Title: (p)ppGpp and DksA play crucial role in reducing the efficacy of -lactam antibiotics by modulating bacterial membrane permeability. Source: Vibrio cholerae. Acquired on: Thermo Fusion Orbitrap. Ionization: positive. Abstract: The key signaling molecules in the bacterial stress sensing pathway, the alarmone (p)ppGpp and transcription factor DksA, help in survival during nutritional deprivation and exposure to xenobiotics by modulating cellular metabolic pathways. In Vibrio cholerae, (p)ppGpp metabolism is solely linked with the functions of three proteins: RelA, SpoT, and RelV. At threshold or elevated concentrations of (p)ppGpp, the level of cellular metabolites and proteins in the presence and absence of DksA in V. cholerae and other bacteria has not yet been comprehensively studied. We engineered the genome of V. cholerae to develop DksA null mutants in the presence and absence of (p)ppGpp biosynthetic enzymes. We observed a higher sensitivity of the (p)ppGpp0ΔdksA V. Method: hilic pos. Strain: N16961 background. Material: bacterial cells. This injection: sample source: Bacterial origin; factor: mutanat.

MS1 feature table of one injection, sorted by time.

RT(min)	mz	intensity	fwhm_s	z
9.04	286.7844	1.3e4	224	-
9.04	263.2494	9.4e3	105	-
9.07	360.7093	6.4e3	209	-
9.07	213.1849	5.8e3	39	-
9.10	288.7820	7.8e3	158	-
9.10	248.1857	5.6e3	69	-
9.13	360.7170	9.9e3	129	-
9.16	283.2129	3.8e4	12	1
9.16	297.2285	2.6e4	18	-
9.16	346.7405	9.1e3	154	-
9.16	570.6796	6.1e3	60	-
9.19	362.7144	8.2e3	188	-
9.19	102.0551	6.2e3	135	-
9.22	466.6815	5.3e3	14	-
9.25	195.1227	8.3e3	14	-
9.25	118.0652	5.5e3	18	-
9.28	568.6350	5.4e3	41	-
9.31	122.0813	6.3e4	188	-
9.31	298.8136	1.6e4	394	-
9.31	372.7462	1.0e4	165	-
9.31	172.1526	7.7e3	326	-
9.31	378.6751	6.8e3	62	-
9.31	274.2459	6.7e3	236	-
9.34	384.6963	1.4e4	373	-
9.34	195.1225	1.0e4	9	-
9.34	386.6939	7.6e3	286	-
9.34	392.6517	5.8e3	119	-
9.37	302.7456	8.0e3	57	-
9.45	112.0506	7.1e3	282	-
9.48	322.7611	5.7e3	113	-
9.51	334.7903	8.7e3	105	-
9.51	360.8141	5.3e3	28	-
9.54	188.1757	1.1e4	62	-
9.57	176.0931	7.6e3	94	-
9.60	214.8499	9.5e3	122	-
9.60	242.2843	7.6e3	280	-
9.63	610.6330	6.3e3	44	-
9.66	195.1228	1.1e4	20	-
9.69	186.1601	2.4e4	124	-
9.69	199.2056	1.3e4	571	-
9.69	312.7615	5.7e3	145	-
9.69	166.0519	5.5e3	60	-
9.75	544.6558	6.3e3	190	-
9.75	450.7205	5.6e3	96	-
9.78	292.7979	9.9e3	264	-
9.78	570.6796	6.5e3	195	-
9.78	494.6057	5.9e3	16	-
9.81	148.0605	6.4e3	51	-
9.81	611.1846	5.2e3	222	-
9.84	195.1227	7.3e3	11	-
9.84	87.0442	5.7e3	89	-
9.84	562.6271	5.2e3	28	-
9.87	546.6533	6.9e3	85	-
9.87	167.1067	5.9e3	41	-
9.87	209.1536	5.4e3	50	-
9.93	111.0918	5.3e3	71	-
9.96	118.0864	1.9e4	747	-
9.96	127.0867	6.2e3	158	-
9.99	364.7330	9.8e3	224	-
9.99	195.1226	9.4e3	9	-
10.04	382.6989	1.2e4	300	-
10.07	195.1227	8.3e3	7	-
10.07	404.6989	5.6e3	11	-
10.10	125.1074	7.1e3	328	-
10.10	408.7410	6.0e3	190	-
10.13	436.6471	6.3e3	332	-
10.22	252.8627	6.2e3	149	-
10.28	277.2653	2.7e4	486	-
10.28	264.2534	1.7e4	740	-
10.31	195.1226	8.4e3	16	-
10.31	484.6529	7.8e3	273	-
10.31	372.3191	6.3e3	317	-
10.34	276.2533	9.1e3	110	-
10.40	223.0965	5.5e3	151	-
10.43	178.8734	4.0e4	271	-
10.43	289.2738	3.2e4	775	-
10.43	408.6261	5.3e3	39	-
10.46	684.2030	6.7e3	287	-
10.46	355.0115	5.3e3	66	-
10.49	410.7203	7.1e3	238	-
10.58	304.7481	7.1e3	293	-
10.58	320.3160	5.8e3	39	-
10.61	460.6264	6.5e3	190	-
10.61	226.1590	5.5e3	124	-
10.64	158.0125	3.4e4	195	-
10.64	610.1844	1.2e4	357	-
10.64	426.6943	8.9e3	43	-
10.64	122.0894	7.6e3	754	-
10.64	378.6810	6.1e3	133	-
10.64	584.6091	5.8e3	273	-
10.64	398.6440	5.2e3	43	-
10.69	268.1041	5.9e3	66	-
10.72	562.6272	5.8e3	144	-
10.75	263.2493	9.3e3	39	-
10.75	306.2639	6.1e3	234	-
10.75	168.1231	5.4e3	48	-
10.78	454.6051	6.0e3	30	-
10.78	322.7611	5.2e3	50	-
10.81	94.9297	6.2e4	108	-
10.87	158.1733	1.4e4	34	-
